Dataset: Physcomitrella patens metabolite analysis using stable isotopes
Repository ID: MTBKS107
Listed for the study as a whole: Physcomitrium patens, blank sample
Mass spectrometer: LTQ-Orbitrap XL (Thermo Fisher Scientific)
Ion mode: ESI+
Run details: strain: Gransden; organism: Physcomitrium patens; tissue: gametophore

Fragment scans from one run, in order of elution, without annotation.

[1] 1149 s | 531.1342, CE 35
395.0126 100
512.9031 82
394.3742 13
512.0058 8
231.1446 2

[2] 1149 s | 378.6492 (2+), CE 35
369.7079 100
364.7527 38
318.1480 17
355.8197 11
309.2418 8
318.8517 4
220.2224 2
519.1972 2

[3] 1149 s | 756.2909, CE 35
635.1541 100
738.2137 95
617.1645 28
720.2872 11
607.1573 9
710.4262 6
589.2482 6
472.2193 5
480.2116 5
591.1849 5

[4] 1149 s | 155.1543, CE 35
73.0218 100

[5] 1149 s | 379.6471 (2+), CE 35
370.3899 100
318.3521 19
365.7476 17
365.0508 14
309.4285 8
371.2442 8
356.7865 6
356.0306 4
220.1346 2
304.3452 2

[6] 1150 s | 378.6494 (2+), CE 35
369.8372 100
370.7271 51
318.2878 30
364.7104 18
365.5274 16
309.2631 15
355.8378 5
356.7257 4
220.2213 4
304.2039 3

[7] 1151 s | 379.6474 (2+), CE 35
370.4420 100
318.3947 19
365.8822 17
365.0769 11
309.4010 10
371.2303 8
356.4153 8

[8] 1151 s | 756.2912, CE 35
738.2551 100
635.1348 96
617.2177 25
720.2390 12
607.2106 8
710.2433 8
589.1806 7
480.1628 5
472.3355 5
591.3149 4

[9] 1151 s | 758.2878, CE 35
740.2476 100
635.1713 97
739.2047 46
636.2171 40
617.2097 26
722.2879 10
607.2195 8
637.2042 8
618.2464 8
712.3112 7

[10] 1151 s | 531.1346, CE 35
394.9182 100
513.0253 91
512.1188 22
521.5142 5
384.0179 5
522.2878 4
412.7787 3
412.0616 3
486.4002 2
231.2292 2

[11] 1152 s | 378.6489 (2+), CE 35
369.8268 100
370.6360 53
318.2982 35
364.8113 19
309.3289 17
365.8510 14
355.8231 8
356.6798 5
220.1260 4
371.2713 4

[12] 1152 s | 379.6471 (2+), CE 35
370.7088 100
370.0497 66
318.3826 30
365.7791 26
365.0607 15
356.4450 11
309.1448 10
309.8595 6
304.4549 3
220.1411 3

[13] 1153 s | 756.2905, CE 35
738.2230 100
635.1523 98
617.2401 31
720.2468 10
607.3238 8
710.2663 7
472.2029 7
589.1995 6
480.2656 5
591.1781 4

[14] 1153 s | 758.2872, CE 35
635.1767 100
740.2487 96
739.3054 56
636.1937 44
617.2200 30
637.2587 11
722.3519 10
618.2260 10
607.3060 8
480.2189 7

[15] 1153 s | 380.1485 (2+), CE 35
370.7773 100
365.6253 23
318.3514 19
309.3367 8
356.6025 7
366.2634 6
220.0944 2
521.1862 2

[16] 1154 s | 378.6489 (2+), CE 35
369.8049 100
370.7246 57
364.8173 34
318.1578 29
365.7946 20
309.2913 14
318.8398 9
355.8276 8
356.5754 6
220.1868 5

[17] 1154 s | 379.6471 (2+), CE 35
370.4004 100
365.7651 25
318.3811 21
365.0404 15
309.3446 10
356.8166 7
371.2371 6
356.0537 5
304.2992 3
220.1465 2

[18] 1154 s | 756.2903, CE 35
635.0799 100
738.2261 94
617.2383 30
720.2514 11
607.2640 8
710.2956 8
472.1860 7
480.1802 6
589.2530 6
591.0789 6

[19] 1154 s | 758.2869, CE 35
635.1511 100
740.2531 91
739.2424 44
636.1882 38
617.1777 29
722.2280 12
618.2614 11
607.1418 10
637.2696 10
712.3106 7

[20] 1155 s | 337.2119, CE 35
136.0510 100
250.1075 80
182.0625 68
232.1471 46
291.1961 40
164.9905 39
190.0498 20
278.1959 12
162.1464 11
207.9586 9

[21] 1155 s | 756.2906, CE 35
635.1284 100
738.1866 91
739.2563 34
636.1531 29
617.2241 27
720.2845 10
618.2062 9
607.1171 9
480.1843 7
710.2509 6

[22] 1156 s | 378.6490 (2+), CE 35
369.7267 100
364.7443 67
318.2550 26
355.7903 15
309.1346 9
519.1877 4
304.2656 4
591.1732 4
635.1091 3
220.1550 3

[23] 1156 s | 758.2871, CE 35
635.1407 100
740.2422 86
636.1812 47
739.3110 42
617.2070 32
722.2753 15
618.1860 11
637.2511 11
607.2505 9
480.1895 8

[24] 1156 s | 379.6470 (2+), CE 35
365.3897 100
370.7533 80
370.0341 60
318.3468 30
309.3564 15
356.8018 14
356.0395 9
304.3881 7
366.2310 7
593.2587 4

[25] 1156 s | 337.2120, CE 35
136.0339 100
250.0928 79
182.0264 76
232.1828 48
165.0802 42
291.2475 41
189.9983 20
319.1553 16
162.0204 15
278.2388 14

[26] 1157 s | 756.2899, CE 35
635.0645 100
738.2554 92
617.1667 32
636.1544 30
739.2224 27
720.2839 12
618.2514 10
472.3279 9
607.2940 8
589.1838 7

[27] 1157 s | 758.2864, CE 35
635.1000 100
740.2017 78
636.1833 44
739.2401 42
617.2521 32
722.2740 12
637.2520 11
618.2640 10
607.1760 8
480.1915 7

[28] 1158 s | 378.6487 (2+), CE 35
364.8054 100
369.6234 76
318.2194 27
355.6971 17
309.2454 11
370.2510 9
304.2226 7
591.1877 6
341.8282 4
519.2248 4

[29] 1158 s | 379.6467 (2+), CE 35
365.7781 100
365.0235 71
370.7580 68
370.0913 61
318.1700 27
356.7835 22
356.0378 15
318.8514 12
309.2088 12
304.3583 12

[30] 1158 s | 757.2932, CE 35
635.1070 100
738.2167 73
636.2020 30
739.2443 28
617.2415 27
720.2763 11
618.2507 9
607.2220 8
710.2249 6
472.1674 5

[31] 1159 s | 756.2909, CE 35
635.1461 100
738.2157 93
617.1854 32
636.1785 32
739.2720 29
720.2381 12
618.2620 12
607.2091 10
710.2737 8
480.1310 8

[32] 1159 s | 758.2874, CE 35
635.1516 100
740.2070 87
636.1637 49
739.1768 45
617.2275 34
722.3068 14
618.3055 13
637.1788 11
607.1874 11
472.1921 11

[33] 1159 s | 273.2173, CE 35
186.1150 100
168.1934 34
130.0050 33
86.0385 27
132.1452 17
112.0894 6
114.1283 4
214.1160 4
195.9883 3

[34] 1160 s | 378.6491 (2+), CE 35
364.6458 100
369.7169 78
318.2372 25
355.7379 24
365.2531 17
309.2517 13
304.3099 7
591.1241 6
635.1362 5
334.1134 5

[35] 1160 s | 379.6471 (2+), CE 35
365.7370 100
364.9779 69
370.7754 60
370.0193 48
356.7307 25
318.2204 24
309.3787 14
355.9843 11
304.3347 10
318.9108 10

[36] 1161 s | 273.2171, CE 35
186.0927 100
130.0922 43
168.1160 39
227.2360 35
132.1318 17
187.1504 10
112.0216 9
228.1980 9
196.0919 5
256.1947 5

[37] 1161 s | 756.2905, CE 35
635.1489 100
738.2432 78
617.1965 36
720.2764 13
607.3734 9
710.2151 8
472.3177 7
591.0435 7
589.2595 7
480.1782 6

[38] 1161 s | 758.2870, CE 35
635.1611 100
740.2108 72
636.1660 37
739.2438 36
617.1890 31
618.2389 14
722.2456 13
607.1785 10
637.2343 9
472.1783 8

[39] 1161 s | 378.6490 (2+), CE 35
364.7621 100
369.6521 61
355.7720 23
318.3056 23
309.2955 10
370.2869 8
304.2958 6
591.1835 5
635.2068 5
295.3196 3

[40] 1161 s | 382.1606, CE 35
338.2333 100
278.2607 3
162.1959 2

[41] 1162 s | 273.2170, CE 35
186.0742 100
130.0036 45
168.1087 40
227.1814 35
132.1229 22
228.2637 7
214.0424 6
112.1370 5
130.9756 5
256.2013 3

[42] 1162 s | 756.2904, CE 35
635.1351 100
738.2148 73
617.1899 34
720.2551 12
607.3505 9
591.2291 8
472.2211 8
589.1928 8
710.2425 7
480.2062 6

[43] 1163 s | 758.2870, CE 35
635.1957 100
740.2474 69
636.1915 42
739.2597 37
617.1804 30
618.2750 13
637.2627 10
722.2827 10
607.1843 9
712.2441 8

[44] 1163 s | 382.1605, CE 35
338.2156 100
278.1700 3
162.1419 2

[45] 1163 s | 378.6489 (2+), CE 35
364.7451 100
369.7153 60
318.2979 24
355.7824 20
309.3288 13
304.1713 5
295.3225 4
591.2556 4
635.0703 4
334.2633 3

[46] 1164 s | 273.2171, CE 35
186.1328 100
130.0655 39
227.2368 38
168.1224 37
86.1103 30
132.1734 18
169.1332 7
196.1906 3
256.2139 3
214.2364 2

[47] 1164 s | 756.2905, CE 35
635.1620 100
738.1796 72
617.2006 33
607.2600 11
720.3168 10
710.2548 8
472.2476 7
589.2458 7
480.2795 6
591.3688 6

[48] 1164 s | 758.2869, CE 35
635.1911 100
740.2626 66
636.2022 38
617.1805 29
739.1733 29
607.1733 13
618.2827 13
637.2620 11
722.3787 9
712.2703 8

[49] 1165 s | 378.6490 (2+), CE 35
364.6237 100
369.7268 56
318.1148 21
355.7029 19
365.2435 14
309.3151 10
304.2247 7
591.2154 6
635.1274 4
341.6735 4

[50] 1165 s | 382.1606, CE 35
338.2434 100
278.2622 3
373.4206 3
372.7033 2
162.1196 2

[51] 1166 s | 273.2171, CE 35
186.1353 100
227.2086 43
168.0335 37
130.0597 36
86.0628 29
132.1654 22
187.1856 11
112.0901 8
228.2569 8
131.1080 5

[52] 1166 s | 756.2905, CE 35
635.1395 100
738.2202 63
617.1714 31
607.2333 11
720.2682 10
472.1833 8
589.2576 8
710.2415 8
591.2454 7
480.1563 5

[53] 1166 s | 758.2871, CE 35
635.1141 100
740.2034 58
636.1918 45
617.2278 30
739.2442 30
618.2797 12
607.1821 11
637.2735 10
722.2723 9
589.1392 9

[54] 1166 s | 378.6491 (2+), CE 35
364.7490 100
369.6980 66
318.2153 22
355.8131 20
309.1931 9
304.2844 8
295.3197 5
591.1245 5
334.2791 4
635.1575 3

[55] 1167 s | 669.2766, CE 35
651.2645 100
498.2363 6
633.1497 5
623.2759 5
502.2142 4

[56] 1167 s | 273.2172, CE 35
186.1650 100
227.2186 45
130.1115 42
168.0374 42
85.9747 26
132.0840 20
187.2315 11
228.1947 10
112.0392 10
169.0812 6

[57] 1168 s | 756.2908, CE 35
635.1234 100
738.2074 64
617.1415 32
607.1805 9
720.2094 8
589.2187 8
710.2258 8
728.2861 7
472.2247 7
591.1880 7

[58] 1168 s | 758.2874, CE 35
635.1420 100
740.2410 66
636.1757 49
617.1995 35
739.2443 30
618.2311 13
607.1580 12
637.1682 10
722.2735 10
472.1625 9

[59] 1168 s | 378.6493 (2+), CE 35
369.6660 100
364.7520 85
318.2552 18
355.7644 17
309.2670 7
370.2878 5
591.1545 4
304.2561 4
295.3027 4
334.0721 4

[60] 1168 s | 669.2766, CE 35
651.2407 100
633.1759 8
623.2694 7
498.2311 5
502.3337 5

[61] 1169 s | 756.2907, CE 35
635.1354 100
738.2076 86
636.1860 32
739.2854 30
617.1842 30
607.1728 13
618.2778 12
472.2243 9
720.2686 8
589.2063 7

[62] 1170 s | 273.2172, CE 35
186.1089 100
227.2550 45
130.1138 43
168.2055 31
86.1221 27
132.0908 17
114.0948 11
255.1554 11
112.1219 10
264.0242 5

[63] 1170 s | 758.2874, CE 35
635.1142 100
740.2197 80
739.2850 47
636.1957 45
617.2407 31
618.2297 11
607.2126 11
637.2563 10
593.2327 8
589.2234 8

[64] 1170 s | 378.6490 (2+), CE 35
369.6524 100
364.7551 23
318.2513 4
355.7129 3
309.2899 3

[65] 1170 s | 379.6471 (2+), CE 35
370.4317 100
365.0965 10
365.7644 10
318.3326 4
309.3070 2

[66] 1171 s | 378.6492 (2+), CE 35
369.8601 100
370.6956 40
364.8773 9
365.7437 6
243.1339 4
318.1108 3
309.2047 3
355.6686 2

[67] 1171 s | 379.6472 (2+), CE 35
370.4456 100
365.7389 7
364.9174 4
318.3097 2

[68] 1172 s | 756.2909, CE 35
738.1840 100
635.1465 71
617.2872 21
607.1672 7
720.3618 7
589.3066 6
710.3497 5
472.1954 5
591.2474 5
480.0480 4

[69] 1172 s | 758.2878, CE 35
740.2405 100
635.1460 90
739.4257 85
636.1604 37
617.1897 26
618.2283 12
607.1490 9
637.3006 9
722.3642 8
712.2210 7

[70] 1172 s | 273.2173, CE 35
186.0812 100
227.1947 43
130.0649 38
168.1139 33
86.1093 24
255.1105 23
114.1419 18
132.1078 16
187.1578 6
112.0943 6

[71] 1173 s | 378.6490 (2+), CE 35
369.8585 100
370.6749 32
365.5551 5
364.6449 4
318.3117 3
243.1686 3

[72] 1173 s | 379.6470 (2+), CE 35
370.4710 100
365.7777 5
365.0708 4

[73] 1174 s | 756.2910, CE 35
738.2159 100
635.1264 49
617.3218 15
607.1744 6
720.3687 5
710.3274 5
472.2859 4
480.1807 4
591.2007 4
589.2853 3

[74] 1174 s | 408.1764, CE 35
269.0904 100
390.0105 17
251.1450 7

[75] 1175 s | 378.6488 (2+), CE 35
369.6963 100
364.7863 8

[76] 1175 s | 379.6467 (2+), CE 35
370.4646 100
365.0388 4
365.7034 4

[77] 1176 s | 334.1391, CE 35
206.0699 100
189.1033 56
205.0860 47
188.0795 31
317.1607 5
318.1809 5

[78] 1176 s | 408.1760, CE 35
269.0663 100
389.9473 19
251.1612 7
398.8976 3

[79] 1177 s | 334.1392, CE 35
206.0854 100
189.1237 64
205.2002 61
188.0831 34
317.2104 6
318.1766 6

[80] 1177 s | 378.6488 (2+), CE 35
369.6708 100
364.6607 5

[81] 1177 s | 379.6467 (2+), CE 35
370.5042 100
369.8633 6
365.6724 3

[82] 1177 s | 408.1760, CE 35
269.0590 100
389.9421 14
251.2258 5
389.1349 3

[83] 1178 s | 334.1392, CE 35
206.1001 100
189.1203 64
205.1690 58
188.0925 33
317.2700 6
318.1588 5

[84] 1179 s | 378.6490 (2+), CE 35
369.6651 100
364.7037 3

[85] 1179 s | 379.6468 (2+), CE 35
370.4233 100

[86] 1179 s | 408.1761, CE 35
269.0543 100
389.8862 16
251.2285 5
388.9829 3

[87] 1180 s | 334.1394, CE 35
205.0761 100
188.1320 71
206.0352 12
189.0879 8
229.1072 5
317.1525 5
316.1799 3

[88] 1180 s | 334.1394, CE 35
206.0499 100
189.0884 62
205.1004 51
188.0971 33
318.1935 5
317.1786 5

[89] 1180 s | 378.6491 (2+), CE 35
369.7013 100
364.6875 3

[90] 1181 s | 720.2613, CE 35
702.2778 100
676.3040 47
701.1519 41
334.2821 31
632.2479 27
684.0728 13
710.4958 12
590.4289 10
557.3632 7
711.3051 7

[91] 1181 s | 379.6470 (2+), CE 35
370.4573 100
365.3673 2

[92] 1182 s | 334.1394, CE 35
205.0497 100
188.0582 74
206.1243 12
229.1801 9
189.1925 7
317.2303 4
316.1680 2

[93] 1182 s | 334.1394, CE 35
206.0266 100
189.1034 56
205.0773 48
188.1783 36
318.1509 6
317.1495 5

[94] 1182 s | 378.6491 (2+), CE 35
369.6327 100
370.3293 4
364.8805 3

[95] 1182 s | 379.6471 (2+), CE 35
370.4704 100

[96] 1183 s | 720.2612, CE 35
702.1956 100
701.2532 51
710.4727 38
676.3690 36
334.2418 19
675.6152 13
711.2881 10
557.3096 9
589.7701 9
707.9485 9

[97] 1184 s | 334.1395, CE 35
205.0643 100
188.0838 74
229.1010 20
206.1474 11
189.1945 7
317.1662 4
316.1260 3
287.2672 3
230.0554 3

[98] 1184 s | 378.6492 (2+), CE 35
369.6128 100
370.2979 4
364.6922 3

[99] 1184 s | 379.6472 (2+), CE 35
370.6602 100
370.0575 70
365.7346 3
364.9772 3
371.2929 3
318.1423 2

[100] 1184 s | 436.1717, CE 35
394.2379 100
418.1761 63
279.0840 60
297.1203 49
289.1245 28
390.2045 23
307.1595 11
299.1159 9
419.2275 9
391.3108 7
